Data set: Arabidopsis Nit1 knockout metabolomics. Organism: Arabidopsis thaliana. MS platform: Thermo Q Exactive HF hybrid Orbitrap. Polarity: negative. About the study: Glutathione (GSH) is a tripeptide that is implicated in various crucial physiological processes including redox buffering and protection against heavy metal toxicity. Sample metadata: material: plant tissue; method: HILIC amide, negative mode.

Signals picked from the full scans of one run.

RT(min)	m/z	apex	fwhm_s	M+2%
3.59	179.055	2.5e5	40	-
3.60	132.867	8.1e5	3	-
3.60	113.023	3.3e5	9	-
3.61	91.002	1.7e6	5	-
3.62	221.045	2.7e6	6	-
3.62	122.975	8.1e5	3	-
3.62	149.045	4.5e5	10	-
3.62	131.034	2.5e5	9	-
3.62	198.077	2.4e5	7	-
3.63	636.134	2.6e5	7	-
3.66	61.996	4.3e5	3	-
3.66	100.003	1.9e6	7	-
3.66	273.084	2.4e5	9	-
3.67	322.093	2.6e6	7	-
3.67	152.034	6.4e5	18	-
3.67	61.978	4.8e5	2	-
3.67	203.997	3.6e5	7	-
3.67	210.088	3.1e5	8	-
3.68	385.090	1.1e6	7	-
3.70	433.208	1.3e6	10	4
3.70	146.965	1.2e6	6	-
3.70	122.975	8.4e5	4	-
3.70	99.008	5.8e5	8	-
3.71	399.094	2.4e6	8	4
3.71	416.084	2.0e6	9	5
3.71	100.003	2.0e6	4	-
3.71	389.065	3.6e5	7	-
3.74	219.044	3.9e6	8	4
3.74	280.046	1.3e6	6	-
3.74	146.965	1.0e6	4	-
3.74	159.029	9.4e5	11	-
3.74	192.033	6.5e5	8	-
3.74	99.008	5.8e5	2	-
3.74	134.894	5.0e5	4	-
3.74	191.034	4.4e5	8	-
3.75	115.003	6.5e5	4	-
3.76	108.975	5.9e5	2	-
3.77	99.008	6.4e5	3	-
3.78	91.002	1.8e6	14	-
3.79	107.983	5.1e5	3	-
3.80	100.003	2.3e6	5	-
3.81	89.023	3.5e6	19	-
3.81	128.009	1.5e6	11	-
3.81	129.018	1.2e6	12	-
3.81	344.099	1.2e6	9	-
3.81	207.932	7.0e5	8	-
3.81	144.922	5.6e5	38	-
3.81	405.141	5.4e5	8	-
3.81	115.920	4.3e5	27	-
3.81	493.103	3.5e5	7	-
3.81	104.034	2.7e5	26	-
3.81	161.045	2.4e5	41	-
3.81	308.008	2.8e5	5	-
3.82	299.008	7.8e5	6	4
3.82	252.925	6.4e5	5	-
3.82	191.958	5.1e5	8	-
3.82	236.951	4.9e5	5	-
3.82	122.024	4.3e5	2	-
3.82	224.056	3.8e5	8	-
3.82	107.979	2.4e5	6	-
3.82	201.802	2.4e5	36	-
3.83	100.003	2.1e6	3	-
3.83	122.975	7.9e5	2	-
3.83	161.081	3.5e5	37	-
3.85	197.807	2.5e6	35	-
3.85	493.175	2.2e6	6	3
3.85	195.810	1.9e6	35	-
3.85	199.804	1.1e6	35	-
3.85	309.119	7.8e5	9	-
3.85	134.894	5.7e5	9	-
3.85	442.139	3.2e5	6	-
3.85	495.155	2.9e5	5	-
3.87	431.193	2.6e6	11	-
3.87	73.028	6.3e5	2	-
3.88	100.003	1.7e6	2	-
3.88	122.024	8.0e5	6	-
3.88	61.978	2.9e5	2	-
3.92	448.183	3.0e6	8	3
3.92	100.003	1.6e6	2	-
3.92	432.196	6.0e5	11	-
3.92	397.147	3.5e5	10	-
3.92	421.164	8.5e5	8	30
3.92	176.038	2.8e5	11	-
3.93	73.028	3.8e6	3	-
3.93	119.022	8.6e5	6	-
3.93	279.858	4.4e5	7	-
3.93	153.868	3.2e5	14	-
3.93	503.214	2.9e5	5	-
3.93	205.017	2.6e5	28	-
3.94	122.975	9.3e5	7	-
3.95	99.008	2.9e6	7	3
3.95	100.003	1.8e6	9	-
3.95	149.045	5.3e5	10	-
3.95	128.931	4.5e5	8	-
3.95	257.028	2.9e5	4	-
3.95	131.034	2.4e5	11	-
3.96	377.109	2.0e6	15	-
3.96	394.099	7.7e5	14	-
3.96	464.178	5.5e5	9	-
3.96	450.162	5.3e5	16	-
3.96	277.861	4.7e5	7	-
3.96	309.047	4.5e5	5	-
3.96	273.002	4.3e5	5	-
3.96	216.944	4.2e5	6	-
3.96	217.971	4.0e5	8	-
3.96	201.996	3.7e5	7	-
3.96	367.080	3.6e5	8	-
3.96	217.071	3.0e5	6	-
3.97	253.093	2.7e6	8	-
3.97	189.076	6.4e5	6	-
3.97	113.023	3.1e5	10	-
3.97	235.918	2.8e5	7	-
3.98	91.002	1.8e6	7	-
4.00	89.023	2.1e6	11	-
4.00	240.036	5.4e5	8	-
4.00	101.023	4.7e5	17	-
4.00	254.096	2.6e5	8	-
4.01	213.017	4.9e5	8	-
4.01	167.045	3.4e5	7	-
4.03	100.932	1.4e6	4	-
4.03	171.029	3.3e5	6	-
4.03	148.061	2.6e5	6	-
4.03	211.072	2.4e5	7	-
4.04	181.071	2.5e6	5	-
4.04	135.065	4.1e5	3	-
4.04	171.042	2.4e5	5	-
4.05	100.932	1.4e6	22	-
4.05	187.860	1.2e6	39	-
4.05	189.857	7.5e5	39	-
4.05	173.045	6.2e5	22	-
4.05	337.070	4.5e5	11	-
4.05	160.841	4.2e5	26	-
4.05	162.838	4.1e5	28	-
4.05	257.819	2.9e5	10	-
4.06	255.822	2.7e5	15	-
4.07	115.003	1.2e6	19	-
4.07	113.023	2.5e5	16	-
4.07	387.166	1.3e6	17	-
4.07	146.965	1.1e6	11	-
4.07	99.008	9.6e5	4	-
4.07	226.108	8.2e5	17	-
4.07	364.089	7.7e5	12	-
4.07	385.089	7.6e5	7	-
4.07	339.068	3.2e5	8	-
4.08	347.099	3.0e6	10	3
4.08	147.065	2.9e6	25	-
4.08	322.093	2.8e6	7	3
4.11	186.113	4.7e5	17	-
4.11	301.093	2.4e5	10	-
4.12	388.170	2.9e5	16	-
4.13	350.037	1.7e6	9	3
4.13	133.050	8.9e5	9	-
4.14	272.078	6.7e5	13	-
4.14	335.073	5.7e5	8	-
4.14	388.053	3.2e5	7	-
4.14	308.055	2.9e5	13	-
4.14	110.024	2.9e5	9	-
4.14	111.008	6.6e5	9	-
4.14	404.120	4.9e5	5	-
4.14	377.100	4.3e5	6	28
4.14	424.147	2.4e5	7	-
4.14	190.928	2.4e5	41	-
4.17	71.013	1.0e6	2	-
4.18	112.987	2.4e6	2	-
4.18	388.133	1.3e6	6	-
4.18	169.013	4.1e5	10	-
4.18	253.039	2.7e5	5	-
4.19	243.051	2.2e6	10	-
4.19	100.003	2.0e6	6	-
4.19	72.992	1.6e6	6	-
4.19	292.031	1.5e6	18	-
4.19	361.151	1.1e6	11	-
4.19	134.864	9.9e5	30	-
4.19	323.018	7.3e5	4	-
4.19	189.076	7.2e5	4	-
4.19	151.003	6.1e5	9	-
4.19	227.019	6.0e5	10	-
4.19	136.862	4.3e5	27	-
4.19	140.985	4.0e5	3	-
4.19	263.060	3.5e5	4	-
4.19	333.083	3.3e5	9	-
4.19	211.028	2.5e5	4	-
4.20	269.030	2.8e5	4	-
4.21	309.047	3.1e5	9	-
4.22	117.018	1.7e6	11	-
4.24	122.975	2.1e6	5	-
4.24	217.071	7.5e5	7	-
4.24	166.995	2.5e5	4	-
4.24	83.013	2.6e6	3	-
4.24	177.040	1.8e6	7	-
4.24	115.003	1.6e6	14	-
4.24	72.992	1.3e6	14	-
4.24	256.020	1.1e6	13	-
4.24	469.081	8.3e5	7	-
4.24	238.028	3.9e5	9	-
4.24	213.017	3.6e5	5	-
4.24	254.031	3.1e5	10	-
4.24	253.942	2.8e5	4	-
4.25	223.046	2.8e6	6	-
4.25	237.008	5.1e5	11	-
4.25	418.135	5.0e5	8	-
4.25	229.055	3.5e5	5	-
4.25	67.018	2.8e5	9	-
4.25	309.102	2.7e5	6	-
4.25	130.997	2.4e5	2	-
4.26	91.002	2.1e6	6	-
4.26	208.985	1.8e6	11	-
4.26	101.023	1.5e6	5	-
4.26	132.867	1.5e6	21	-
4.26	351.057	5.7e5	6	-
4.26	155.009	5.0e5	5	-
4.26	297.098	3.6e5	3	-
4.26	400.945	3.4e5	5	-
4.27	210.982	5.1e5	11	-
4.27	383.047	3.0e6	7	-
4.27	159.029	1.5e6	6	-
4.27	127.003	5.7e5	11	-
4.27	68.997	3.0e5	9	-
4.27	141.018	2.5e5	6	-
4.28	228.051	3.1e6	6	-
4.28	122.975	2.4e6	3	-
4.28	183.999	2.3e6	6	-
4.28	101.023	1.8e6	6	-
4.28	147.029	1.4e6	10	-
4.28	73.028	1.1e6	9	-
4.28	385.151	9.1e5	19	-
4.28	391.033	8.3e5	5	-
4.28	192.022	7.2e5	9	-
4.28	296.034	6.9e5	17	-
4.28	287.005	6.5e5	6	-
4.28	63.503	5.9e5	14	-
4.28	113.990	5.7e5	11	-
4.28	140.009	5.3e5	6	-
4.28	116.927	5.1e5	44	-
4.28	86.756	3.7e5	7	-
4.28	63.505	3.2e5	14	-
4.28	88.987	3.0e5	10	-
4.28	377.054	3.0e5	4	-
4.28	581.188	2.9e5	5	-
4.28	397.078	2.7e5	5	-
4.28	289.057	2.6e5	15	-
4.28	224.049	2.5e5	6	-
4.28	390.037	2.4e5	3	-
4.29	80.915	1.0e6	2	-
4.29	226.932	3.5e5	4	-
4.30	83.013	2.8e6	5	-
4.30	78.917	1.9e6	1	-
4.30	130.022	1.7e6	10	-
4.30	100.003	1.5e6	7	-
4.30	100.011	1.2e6	11	-
4.30	815.500	1.0e6	4	-
4.30	259.119	1.0e6	3	-
4.30	124.987	1.0e6	5	-
4.30	349.030	9.6e5	7	-
4.30	220.018	8.9e5	10	-
4.30	87.007	8.2e5	11	-
4.30	817.515	7.4e5	3	-
4.30	120.995	6.8e5	3	-
4.30	275.041	5.9e5	8	-
4.30	248.024	5.2e5	6	-
4.30	131.022	3.4e5	5	-
4.30	86.032	3.0e5	7	-
4.30	837.483	2.9e5	3	-
4.30	146.017	2.8e5	8	-
4.30	313.024	2.7e5	3	-
4.30	240.997	2.4e5	3	-
4.31	172.997	3.0e5	7	-
4.33	78.918	3.3e6	3	-
4.33	83.013	2.2e6	2	-
4.33	173.001	4.5e5	5	-
4.33	68.236	3.4e5	4	-
4.33	67.736	3.1e5	4	-
4.33	80.915	3.7e6	4	-
4.33	143.034	7.0e5	6	-
4.33	182.969	4.0e5	11	-
4.33	335.062	3.6e5	5	-
4.33	99.044	2.6e5	3	-
4.33	289.020	2.4e5	7	-
4.34	290.955	3.6e5	3	-
4.35	91.002	1.6e6	2	-
4.35	178.815	1.0e6	6	-
4.35	222.765	9.2e5	4	-
4.35	224.763	6.3e5	5	-
4.35	220.767	4.6e5	3	-
4.35	180.812	4.6e5	6	-
4.35	135.044	4.5e5	4	-
4.35	288.957	3.9e5	3	-
4.35	377.101	3.9e5	3	-
4.35	399.057	3.5e5	4	-
4.35	423.049	2.4e5	3	-
4.36	147.065	1.8e6	9	-
4.36	547.147	1.3e6	5	-
4.36	417.141	1.3e6	5	-
4.36	176.817	6.4e5	6	-
4.36	112.985	5.1e5	7	-
4.36	119.049	3.2e5	4	-
4.37	134.046	6.7e5	1	-
4.38	295.103	4.5e5	6	-
4.39	213.078	4.1e5	21	-
4.39	299.114	2.5e5	5	-
4.41	345.119	1.8e6	5	-
4.41	100.003	1.3e6	3	-
4.41	339.093	1.1e6	21	-
4.41	101.023	8.5e5	9	-
4.41	100.932	7.8e5	2	-
4.41	309.119	4.8e5	7	-
4.41	385.114	2.7e5	8	-
4.41	361.151	2.6e5	8	-
4.41	555.295	2.4e5	4	-
4.43	91.002	1.9e6	9	-
4.45	71.013	1.8e6	3	-
4.45	209.066	8.6e5	7	-
4.45	163.060	5.0e5	19	-
4.47	146.938	2.9e5	11	-
4.47	195.050	2.5e5	11	-
4.48	309.083	1.2e6	5	-
4.48	100.003	1.0e6	8	-
4.48	149.045	2.9e5	16	-
4.48	326.073	2.7e5	4	-
4.48	117.018	6.7e5	6	-
4.48	521.203	6.5e5	5	4
4.48	567.209	3.1e5	4	-
4.51	160.061	1.1e6	5	-
4.51	142.050	9.0e5	5	-
4.54	197.807	1.0e6	3	-
4.54	199.804	4.7e5	4	-
4.54	186.113	3.3e5	19	-
4.54	351.861	2.7e5	4	-
4.54	353.859	2.6e5	5	-
4.55	195.810	8.1e5	2	-
4.55	162.838	5.1e5	11	-
4.55	160.841	5.0e5	11	-
4.55	299.077	4.5e5	5	-
4.55	444.137	4.3e5	5	-
4.55	134.046	2.0e6	3	-
4.55	128.958	3.9e5	15	-
4.55	280.083	3.2e5	6	-
4.55	190.928	3.0e5	18	-
4.55	581.189	2.9e5	4	-
4.57	100.932	6.6e5	2	-
4.57	146.938	2.6e5	6	-
4.58	323.098	1.1e6	7	-
4.58	146.965	6.5e5	12	-
4.58	101.023	5.7e5	4	-
4.58	162.939	4.2e5	9	-
4.58	321.083	2.4e5	7	-
4.60	211.028	3.0e5	4	-
4.61	91.002	1.9e6	7	-
4.61	223.046	2.7e5	4	-
4.61	263.016	2.4e5	16	-
4.62	311.135	3.0e6	7	-
4.62	187.860	8.1e5	11	-
4.62	89.023	6.8e5	5	-
4.62	189.857	5.9e5	11	-
4.62	214.880	5.3e5	8	-
4.62	385.090	2.5e5	7	-
4.62	167.055	2.7e6	4	-
4.62	100.003	1.0e6	4	-
4.62	128.958	4.0e5	13	-
4.63	322.094	6.4e5	9	-
4.63	313.057	4.6e5	12	-
4.63	338.088	3.7e5	3	-
4.64	325.114	1.1e6	8	-
4.65	83.013	1.7e6	2	-
4.65	61.986	5.5e5	4	-
4.65	144.922	2.5e5	4	-
4.66	134.864	1.0e6	21	-
4.66	100.932	8.2e5	10	-
4.66	136.862	5.1e5	21	-
4.66	284.041	3.6e5	4	-
4.66	104.034	2.7e5	23	-
4.67	132.867	1.6e6	3	-
4.67	256.046	6.1e5	4	-
4.67	418.136	5.4e5	5	-
4.67	359.099	2.5e5	8	-
4.68	101.023	2.1e6	3	-
4.68	385.151	1.6e6	4	-
4.68	124.987	1.3e6	2	-
4.68	122.975	1.2e6	6	-
4.68	400.945	4.8e5	4	-
4.68	256.971	4.3e5	5	-
4.68	391.033	3.8e5	4	-
4.68	163.006	3.7e5	2	-
4.68	240.996	3.5e5	7	-
4.68	130.997	3.4e5	4	-
4.68	209.989	3.0e5	6	-
4.68	63.991	2.9e5	8	-
4.68	228.980	2.7e5	4	-
4.68	154.014	2.6e5	4	-
4.68	83.013	3.4e6	5	-
4.68	147.029	2.3e6	5	-
4.68	275.041	9.5e5	5	-
4.68	287.005	8.2e5	5	-
4.68	373.023	3.7e5	4	-
4.68	68.997	3.2e5	5	-
4.68	290.945	2.8e5	6	-
4.69	115.002	1.3e6	6	-
4.69	63.505	5.2e5	6	-
4.69	86.756	5.1e5	5	-
4.69	67.018	4.8e5	4	-
